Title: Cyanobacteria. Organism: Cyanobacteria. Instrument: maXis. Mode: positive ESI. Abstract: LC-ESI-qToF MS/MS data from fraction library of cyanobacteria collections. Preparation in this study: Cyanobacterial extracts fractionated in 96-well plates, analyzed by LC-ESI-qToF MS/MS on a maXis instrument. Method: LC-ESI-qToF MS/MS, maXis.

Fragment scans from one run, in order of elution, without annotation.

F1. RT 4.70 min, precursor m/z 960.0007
m/z	norm. int.
129.0718	0.411
135.0054	0.578
221.9729	0.633
241.1003	0.411
289.9557	0.489
402.8026	0.578
415.8510	0.422
446.8273	0.389
468.8830	0.433
506.8845	0.445
560.9099	0.489
668.8854	0.400
733.9851	0.578
816.7258	0.500
820.2157	0.489
825.0673	0.400
826.8689	0.455
834.3477	0.545
834.9399	0.455
844.4490	0.489
871.6652	0.511
895.7837	0.522
898.7940	0.433
903.5314	0.400
904.2912	0.489
940.9686	0.522
957.9910	1.000
958.1387	0.433

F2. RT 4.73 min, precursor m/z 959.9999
m/z	norm. int.
300.9319	0.384
380.9722	0.473
645.4048	0.484
674.3265	0.384
734.4222	0.407
828.0084	0.440
830.0425	0.473
835.0380	0.516
835.5499	0.450
864.7758	0.407
901.3677	0.384
919.8212	0.505
940.9690	0.659
941.4940	0.484
941.9887	0.407
957.9813	1.000

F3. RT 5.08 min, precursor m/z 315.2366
m/z	norm. int.
176.9418	0.265
225.1593	0.287
230.8929	0.210
232.9252	0.204
242.9420	0.271
261.1882	0.315
261.9159	0.226
273.9641	0.271
289.0715	0.210
296.1212	0.254
296.2650	0.287
299.1940	0.226
313.1599	0.514
313.2078	1.000
313.2323	0.431
313.2726	0.193

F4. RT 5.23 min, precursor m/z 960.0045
m/z	norm. int.
135.0035	0.228
158.9618	0.251
221.0864	0.181
226.9570	0.177
344.9419	0.200
360.9118	0.163
414.8802	0.191
430.9299	0.200
438.2271	0.191
591.0028	0.205
603.8486	0.163
611.3981	0.228
638.0319	0.172
707.3946	0.223
721.5757	0.163
735.8166	0.167
742.9811	0.172
753.7273	0.167
757.7538	0.251
791.0007	0.163
798.0403	0.167
826.2708	0.209
829.3798	0.191
832.2708	0.181
833.2471	0.223
835.3566	0.195
847.2355	0.163
850.3141	0.191
853.6773	0.177
869.8651	0.195
870.4286	0.186
913.9302	0.177
914.0264	0.186
921.5262	0.223
957.9944	1.000

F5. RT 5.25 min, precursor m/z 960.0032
m/z	norm. int.
46.9462	0.278
129.0397	0.316
135.0049	0.383
155.9653	0.316
226.9420	0.323
243.9412	0.361
333.9466	0.338
624.3481	0.316
650.8585	0.353
695.1107	0.278
712.4742	0.353
770.8475	0.263
785.7148	0.271
787.8080	0.353
792.4397	0.308
825.2758	0.271
859.1749	0.443
885.2217	0.451
910.9547	0.293
915.0977	0.316
956.4358	0.338
957.9885	1.000

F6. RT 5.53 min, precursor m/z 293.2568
m/z	norm. int.
90.9747	0.094
102.0874	0.077
134.1225	0.081
140.1014	0.086
142.1153	0.094
149.0219	0.362
150.0301	0.137
158.1245	0.113
158.9626	0.124
160.1319	1.000
161.0542	0.064
161.1413	0.081
167.0296	0.090
179.0672	0.109
179.1764	0.094
224.9189	0.094
226.8390	0.088
226.9200	0.109
235.9503	0.092
251.1538	0.090
252.9704	0.075
269.1122	0.079
273.2169	0.088
274.1796	0.101
291.1417	0.079
291.1898	0.107
291.2308	0.182

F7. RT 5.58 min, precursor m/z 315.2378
m/z	norm. int.
100.0706	0.572
149.1295	0.683
202.9644	0.794
219.1455	0.556
233.1494	0.603
268.2216	1.000
272.2650	0.635
294.1770	0.762
313.1662	0.508
313.2127	0.556

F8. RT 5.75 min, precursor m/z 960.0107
m/z	norm. int.
129.0683	0.349
242.9244	0.389
265.9545	0.318
384.0664	0.405
545.7566	0.302
617.0167	0.341
687.1387	0.468
698.8682	0.341
713.9526	0.278
729.0046	0.286
735.7256	0.318
758.8944	0.326
781.9604	0.278
799.1208	0.326
820.2190	0.389
821.4790	0.318
824.8134	0.365
884.8315	0.294
926.4384	0.310
957.9905	1.000

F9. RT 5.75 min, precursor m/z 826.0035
m/z	norm. int.
169.9612	0.475
231.1298	0.600
325.0584	0.525
357.9012	0.450
359.9084	0.613
371.1707	0.550
414.9019	0.613
436.8882	0.463
549.8367	0.513
581.9274	0.463
592.4902	0.463
642.8677	0.638
693.9598	1.000
695.9232	0.388
737.7783	0.450
738.7653	0.363
744.3060	0.525
759.1905	0.450
761.7478	0.450
797.3497	0.463

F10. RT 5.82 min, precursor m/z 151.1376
m/z	norm. int.
105.0520	0.112
106.9945	0.123
107.0686	0.132
107.9497	0.080
120.0821	0.178
121.0914	0.137
134.0939	0.073
134.9162	0.089
135.1026	1.000
136.1077	0.112

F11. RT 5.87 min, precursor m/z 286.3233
m/z	norm. int.
103.0728	0.415
131.1065	0.324
140.1131	0.423
146.1144	0.396
151.0970	0.378
155.1874	0.586
157.0866	0.459
160.1348	0.631
167.1426	0.423
175.0816	0.406
180.0723	0.360
200.9704	0.315
211.0726	0.487
221.1917	0.378
226.9497	0.370
232.9274	0.334
247.2674	0.406
266.9128	0.415
271.2021	0.306
273.2146	0.315
279.3404	0.396
283.1818	0.370
284.0766	0.378
284.1135	0.351
284.1638	0.432
284.2924	1.000

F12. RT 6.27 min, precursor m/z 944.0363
m/z	norm. int.
209.1112	0.447
226.9497	1.000
269.8240	0.412
600.8658	0.706
613.8819	0.412
619.3175	0.435
718.6877	0.412
793.3092	0.518
851.6326	0.447
866.7462	0.447
878.8395	0.447
897.8251	0.459

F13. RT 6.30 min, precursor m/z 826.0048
m/z	norm. int.
135.0018	0.442
226.9467	1.000
229.0230	0.605
234.9241	0.442
276.0078	0.523
288.9203	0.500
326.9377	0.442
335.9077	0.488
337.9020	0.477
394.8584	0.453
491.9287	0.442
569.3394	0.465
581.9224	0.372
583.9188	0.500
592.9651	0.407
599.0380	0.419
686.2003	0.407
688.1774	0.593
689.9117	0.465
785.8832	0.511
790.0185	0.314
801.9645	0.511
822.0612	0.442

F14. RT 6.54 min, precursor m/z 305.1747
m/z	norm. int.
133.0985	0.658
149.0219	0.557
158.9707	0.734
205.1016	0.468
218.8742	0.531
224.9243	0.456
237.9224	0.531
245.0784	0.557
245.8965	0.519
246.8730	0.570
256.9258	0.570
257.0342	0.443
265.0366	0.494
271.1918	0.557
303.1072	0.760
303.1360	1.000
303.1974	0.468

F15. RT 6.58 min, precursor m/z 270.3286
m/z	norm. int.
132.9835	0.944
135.0135	1.000
201.0826	0.666
236.9407	0.704
248.1153	0.704
255.1929	0.778

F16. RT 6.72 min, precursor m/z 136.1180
m/z	norm. int.
106.9839	0.299
107.0724	0.292
109.0667	0.329
110.9682	0.285
115.9663	0.380
116.0542	0.321
120.0782	0.256
121.0880	1.000

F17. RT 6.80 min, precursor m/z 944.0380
m/z	norm. int.
158.9652	0.701
226.9397	0.567
413.2319	0.672
430.9125	0.567
465.2209	0.701
521.7702	0.910
566.7851	0.686
643.8594	0.552
739.2949	0.612
742.9246	0.537
911.9786	1.000

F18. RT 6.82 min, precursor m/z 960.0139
m/z	norm. int.
158.9652	0.682
226.9542	0.591
227.0986	0.894
255.9720	0.530
286.9402	0.576
294.9610	0.712
337.1290	0.636
371.9357	0.546
434.9003	0.682
442.9048	0.773
451.4897	0.621
593.7768	0.636
677.9337	0.667
694.2170	0.742
705.0233	0.546
751.3011	0.697
781.2227	0.576
813.3111	0.833
815.0032	0.546
852.8138	0.576
859.3818	0.773
861.2321	0.546
873.7928	0.591
893.0333	0.560
913.6499	0.712
913.8905	0.636
916.8380	0.591
919.3611	0.863
929.7628	0.652
957.9892	1.000

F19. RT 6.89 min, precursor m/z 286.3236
m/z	norm. int.
111.1186	0.511
117.0877	0.207
125.0926	0.198
125.1283	0.181
127.1083	0.203
139.1108	0.185
145.1292	0.326
160.1366	0.207
170.0332	0.194
173.0304	0.181
192.1868	0.229
201.1784	0.198
204.9813	0.229
220.9334	0.295
222.9938	0.163
230.2101	0.172
240.0012	0.167
240.9177	0.181
247.0911	0.247
268.3044	0.176
284.1525	0.194
284.2953	0.154
284.3282	1.000

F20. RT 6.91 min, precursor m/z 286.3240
m/z	norm. int.
103.0603	0.257
111.1171	0.500
112.1200	0.229
126.0873	0.181
127.0074	0.210
144.1006	0.152
147.1162	0.214
153.0449	0.167
153.1680	0.172
182.9887	0.200
204.9813	0.257
223.1663	0.190
226.1191	0.176
228.2337	0.181
243.1158	0.219
253.1904	0.210
259.1979	0.262
268.2626	0.181
284.2940	0.186
284.3297	1.000

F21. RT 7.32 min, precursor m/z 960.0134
m/z	norm. int.
174.9335	0.740
226.9585	0.940
268.9639	0.900
299.0492	0.860
309.9066	0.700
399.0440	0.960
400.0779	1.000
435.8971	0.860
460.8874	0.820
465.2210	0.720
477.0214	0.760
528.8629	0.780
544.7462	0.820
670.1841	0.780
671.7460	0.860
708.3512	0.720
763.7675	0.960
856.0311	0.860
891.3932	0.700
891.8091	0.980
918.3543	0.760
944.9890	0.720
957.9922	0.680
958.0887	0.720

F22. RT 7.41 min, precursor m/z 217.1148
m/z	norm. int.
101.9462	0.698
130.1530	0.889
174.9889	0.587
176.0144	0.556
215.0860	1.000
215.1201	0.921
215.1418	0.730
215.2119	0.556

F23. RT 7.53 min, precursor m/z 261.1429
m/z	norm. int.
138.0356	0.379
175.0730	0.526
177.0905	0.379
194.9250	0.463
214.2146	0.432
217.9942	0.453
232.0890	0.463
241.1279	0.537
258.2761	0.463
259.0763	0.389
259.1115	1.000
259.2846	0.337

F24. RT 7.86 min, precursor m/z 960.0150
m/z	norm. int.
200.9583	0.807
226.9522	0.629
242.9328	0.807
262.9277	0.855
265.9567	0.855
330.9027	0.710
354.9784	0.597
364.9761	0.613
426.1797	0.597
430.9173	0.565
543.9614	0.597
560.4309	0.775
600.8340	0.726
630.8376	0.726
632.3280	0.565
801.6906	0.742
811.3093	0.775
827.9965	0.629
829.2797	0.726
855.8038	0.629
865.0326	1.000
873.4637	0.710
879.2310	0.904
889.1901	0.888
892.7184	0.597
913.0127	0.662
957.9913	0.436
958.1870	0.710

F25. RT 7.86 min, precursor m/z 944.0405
m/z	norm. int.
217.0813	0.935
226.9515	0.403
239.9149	1.000
253.0672	0.693
294.9406	0.887
297.0050	0.693
315.0005	0.564
329.0013	0.613
395.9250	0.677
468.8291	0.564
634.1458	0.677
701.3876	0.790
836.3089	0.693
848.8785	0.693
853.1222	0.564
878.7413	0.742

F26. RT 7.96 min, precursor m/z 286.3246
m/z	norm. int.
140.1078	0.557
144.1169	0.836
146.1258	0.645
160.0183	0.519
160.1341	0.456
195.1807	0.595
198.0016	0.620
199.0615	0.532
207.9581	0.583
213.1528	0.456
215.0600	0.696
220.9358	0.405
228.1075	0.684
229.0823	0.608
237.2255	0.620
241.1063	0.645
242.9266	0.532
253.2414	0.468
284.2935	0.481
284.3334	1.000

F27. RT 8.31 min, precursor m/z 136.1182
m/z	norm. int.
95.0251	0.283
106.0624	0.224
107.0658	0.293
114.0860	0.174
115.9631	0.199
120.0750	0.149
121.0903	1.000
121.1117	0.194
122.0883	0.189
134.0963	0.199
134.1147	0.293

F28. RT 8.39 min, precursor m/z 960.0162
m/z	norm. int.
282.9694	0.387
309.9908	0.471
349.8973	0.330
380.8577	0.509
381.3006	0.349
479.9723	0.349
487.8827	0.434
498.8979	0.349
665.6473	0.330
687.8342	0.236
745.4485	0.415
787.3248	0.443
855.4772	0.500
863.7448	0.405
881.2377	0.462
912.2845	0.349
916.1716	0.490
957.9860	1.000

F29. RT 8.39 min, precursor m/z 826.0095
m/z	norm. int.
124.0863	0.677
220.9331	0.538
226.9515	0.477
258.0872	0.538
267.0968	0.708
376.8526	0.569
413.0536	0.723
419.9904	0.600
466.2298	0.677
467.9157	0.662
518.9333	0.462
554.2900	0.739
555.0018	0.600
563.9174	0.646
581.9379	0.554
588.7731	0.600
677.9592	0.554
686.8590	0.585
693.9441	0.554
746.8183	0.569
751.4316	0.554
777.7276	0.585
787.3583	0.538
822.0228	1.000
822.5701	0.369
822.6391	0.677
823.0191	0.569

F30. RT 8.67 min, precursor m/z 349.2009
m/z	norm. int.
127.0741	0.635
144.1067	0.730
149.0261	1.000
151.1422	0.635
158.9646	0.746
160.1290	0.587
185.0070	0.730
186.1456	0.619
197.2118	0.968
200.8728	0.762
204.0839	0.683
233.1533	0.683
236.9486	0.698
253.9152	0.762
257.2078	0.905
267.1024	0.746
280.9968	0.587
286.1642	0.683
293.2636	0.762
293.8979	0.587
300.8020	0.587
307.2594	0.651
308.2543	0.572
310.2806	0.826
315.3064	0.698
318.1290	0.698
318.1610	0.730
318.7896	0.714
319.1983	0.873
321.1674	0.810
322.8601	0.587
343.2425	0.683
346.1909	0.698
347.1357	0.619
347.1712	0.603
347.2544	0.587

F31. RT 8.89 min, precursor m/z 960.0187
m/z	norm. int.
158.9636	0.606
159.9698	0.606
226.9458	1.000
362.9890	0.789
388.8988	0.817
403.2469	0.507
408.8971	0.592
409.8312	0.563
430.9156	0.563
431.8497	0.549
441.2879	0.465
463.8766	0.648
468.8833	0.521
541.7847	0.536
819.1072	0.563
826.8656	0.592
850.8941	0.704
923.7982	0.549
957.9944	0.479

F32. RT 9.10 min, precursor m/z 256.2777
m/z	norm. int.
109.0993	0.833
111.1124	0.854
135.1163	1.000
142.0122	0.938
187.0536	0.792
189.0813	0.729
195.1215	0.833
195.9201	0.959
238.0497	0.938
239.1523	0.854
242.1570	0.896
242.8977	0.750

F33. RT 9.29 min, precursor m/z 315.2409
m/z	norm. int.
153.0863	0.279
167.1362	0.203
189.0158	0.343
203.1017	0.250
257.1730	0.262
313.2086	1.000

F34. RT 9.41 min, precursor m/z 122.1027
m/z	norm. int.
93.0564	0.253
103.9527	0.203
106.0637	0.231
107.0728	1.000

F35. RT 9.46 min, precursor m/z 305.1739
m/z	norm. int.
52.9193	0.786
185.8663	1.000
213.0533	0.750
264.0251	0.696
282.0790	0.714
303.1394	0.893
303.1920	0.786
303.2232	0.661

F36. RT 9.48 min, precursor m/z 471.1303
m/z	norm. int.
109.8575	0.082
116.0517	0.494
117.0559	0.155
118.0475	0.080
128.1425	0.097
130.9870	0.078
134.9962	0.141
166.0881	0.074
172.1146	1.000
173.1169	0.122
215.0914	0.092
219.0703	0.090
254.1534	0.084
259.0840	0.090
268.0212	0.158
268.8455	0.084
269.9527	0.076
270.9778	0.082
285.0312	0.078
286.0333	0.139
296.0342	0.080
313.2007	0.103
315.1725	0.094
337.1317	0.166
351.1259	0.072
356.0465	0.086
395.1688	0.090
397.1633	0.071
433.1577	0.082
442.9873	0.086
451.3699	0.080
468.4269	0.084
468.5260	0.084
469.1680	0.080
469.2902	0.405
469.3902	0.319

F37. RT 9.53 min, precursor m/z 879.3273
m/z	norm. int.
172.1141	0.142
286.0362	0.043
471.1037	1.000
472.1061	0.212
473.1010	0.671
474.1040	0.114
475.0972	0.106

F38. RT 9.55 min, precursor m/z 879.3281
m/z	norm. int.
116.0517	0.040
172.1140	0.224
286.0347	0.042
396.1693	0.043
471.1035	1.000
472.1050	0.247
473.1005	0.473
474.1061	0.083
475.0984	0.080
815.5216	0.033

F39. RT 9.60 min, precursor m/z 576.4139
m/z	norm. int.
158.9716	0.319
177.1085	0.371
188.0977	0.328
234.1879	0.319
265.9679	0.440
294.1884	0.448
306.9006	0.379
310.9229	0.405
331.2095	0.431
333.8586	0.328
341.3469	0.371
353.0491	0.362
360.1703	0.319
362.9250	0.440
370.0451	0.371
371.1515	0.319
381.2765	0.379
393.3109	0.345
425.3203	0.319
441.3137	0.319
442.8698	0.414
446.3824	0.319
450.2758	0.371
476.0946	0.362
489.3773	0.388
509.3027	0.354
541.3592	0.414
545.8226	0.319
565.3962	0.414
565.8859	0.414
566.3856	0.388
566.8973	0.345
573.4314	1.000
573.8503	0.362
573.9037	0.457
574.9094	0.698

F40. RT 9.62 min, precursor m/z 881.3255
m/z	norm. int.
110.9741	0.056
116.0548	0.077
117.0550	0.050
158.9597	0.116
172.1149	0.122
174.1100	0.060
202.9542	0.049
208.0692	0.050
226.9503	0.182
243.9455	0.068
270.0279	0.048
320.8611	0.094
355.1759	0.048
396.1573	0.050
402.9434	0.050
430.9117	0.058
457.2955	0.058
469.9528	0.064
471.1037	1.000
471.6532	0.052
472.1063	0.230
473.1010	0.754
474.1001	0.125
475.0967	0.284
476.0963	0.052
589.8826	0.052
605.2692	0.088
605.8960	0.050
608.8730	0.062
676.8490	0.049
744.8435	0.049
771.4891	0.050
818.7545	0.057
844.9606	0.057
878.5200	0.070
879.4641	0.053
